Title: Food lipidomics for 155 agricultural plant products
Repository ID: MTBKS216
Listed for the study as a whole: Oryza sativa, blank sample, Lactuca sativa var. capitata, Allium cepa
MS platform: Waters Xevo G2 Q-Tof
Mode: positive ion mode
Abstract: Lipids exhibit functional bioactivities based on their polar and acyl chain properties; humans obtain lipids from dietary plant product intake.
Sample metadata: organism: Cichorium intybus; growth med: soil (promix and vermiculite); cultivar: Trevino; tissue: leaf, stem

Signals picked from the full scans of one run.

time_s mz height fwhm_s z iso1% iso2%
694 427.3805 3.9e2 4 - - -
695 207.1518 3.7e2 1 - - -
695 111.0921 5.6e2 2 - - -
695 691.5104 5.3e2 3 - - -
695 892.5522 3.3e2 1 - - -
695 695.4620 5.6e2 3 - - -
695 716.5351 4.6e2 2 - - -
696 391.2751 9.9e2 3 - - -
696 279.1615 3.9e2 2 - - -
696 139.1232 3.7e2 16 - - -
696 688.5016 6.2e2 2 - - -
696 712.4729 5.1e2 2 - - -
697 170.1160 3.7e2 1 - - -
697 718.5350 5.3e2 2 - - -
697 183.1439 3.8e2 1 - - -
697 688.4789 4.9e2 3 - - -
697 717.4437 3.8e2 4 - - -
697 188.9584 1.0e3 4 - - -
697 691.5203 4.1e2 2 - - -
698 719.4490 3.4e2 2 - - -
698 716.5101 5.0e2 5 - - -
698 673.4789 4.4e2 2 - - -
699 149.9306 9.6e2 9 - - -
699 871.5805 6.8e2 4 - - -
699 113.0239 6.4e2 2 - - -
699 690.5028 1.0e3 3 1 50 -
699 536.4358 4.1e2 5 - - -
699 719.4606 3.1e2 5 - - -
700 750.8093 3.5e2 4 - - -
700 695.4734 6.2e2 3 - - -
700 170.1549 3.1e2 2 - - -
700 688.4860 6.3e2 2 - - -
700 114.0915 5.7e2 2 - - -
700 713.4990 3.7e2 5 - - -
700 392.2794 3.6e2 3 - - -
700 338.3438 3.2e2 3 - - -
700 279.1573 3.7e2 4 - - -
701 147.9304 1.0e3 3 - - -
701 118.0840 3.2e2 2 - - -
701 170.1273 8.8e2 3 - - -
701 690.5052 1.5e3 2 - - -
701 128.1055 4.0e2 3 - - -
702 871.5978 4.9e2 2 - - -
702 129.0980 4.9e2 2 - - -
702 536.4353 3.4e2 1 - - -
702 241.2045 5.2e2 3 - - -
703 170.1312 7.2e2 3 - - -
703 169.1330 6.9e2 7 - - -
703 118.0811 4.4e2 3 - - -
703 575.4876 3.2e2 2 - - -
703 139.1217 4.1e2 3 - - -
703 695.4838 4.1e2 2 - - -
704 190.9569 8.1e2 10 - - -
704 721.4764 3.3e2 1 - - -
704 871.5797 1.1e3 4 - - -
704 156.1151 3.5e2 2 - - -
705 688.5025 4.2e2 4 - - -
705 673.4877 3.8e2 2 - - -
705 171.1489 5.0e2 2 - - -
705 894.5476 4.8e2 4 - - -
705 712.4967 7.1e2 1 1 41 -
705 717.4428 4.3e2 2 - - -
705 149.0229 8.7e2 15 1 15 -
705 872.5770 6.1e2 3 - - -
705 536.4332 4.8e2 3 - - -
706 714.5129 1.1e3 11 - - -
706 695.4670 6.8e2 5 - - -
706 575.5066 5.7e2 5 - - -
706 183.1486 3.4e2 3 - - -
706 338.3411 4.0e2 2 - - -
706 129.1015 6.4e2 6 - - -
707 125.1087 5.0e2 3 - - -
707 691.5182 6.4e2 4 - - -
707 719.4601 3.8e2 3 - - -
707 715.5423 4.1e2 3 - - -
707 118.0858 3.5e2 5 - - -
707 573.4904 3.4e2 2 - - -
707 1387.2812 3.2e2 8 - - -
707 894.5385 3.2e2 2 - - -
707 128.1077 4.3e2 3 - - -
708 690.4928 6.1e2 2 - - -
708 111.0941 3.5e2 2 - - -
708 151.1165 3.3e2 3 - - -
708 129.0521 3.3e2 2 - - -
708 392.2870 4.1e2 3 - - -
708 873.5807 3.2e2 3 - - -
709 715.5025 6.9e2 3 - - -
709 697.4779 3.5e2 3 - - -
709 536.4341 5.0e2 1 - - -
709 169.1340 5.7e2 3 - - -
709 719.4690 4.3e2 2 - - -
709 717.4381 4.2e2 2 - - -
710 111.0907 5.8e2 7 - - -
710 170.1255 9.2e2 3 - - -
710 129.1003 8.6e2 2 - - -
710 871.5846 8.1e2 2 - - -
710 712.4727 5.1e2 2 - - -
710 139.1267 3.2e2 2 - - -
711 118.0832 3.1e2 3 - - -
711 169.1306 6.0e2 6 - - -
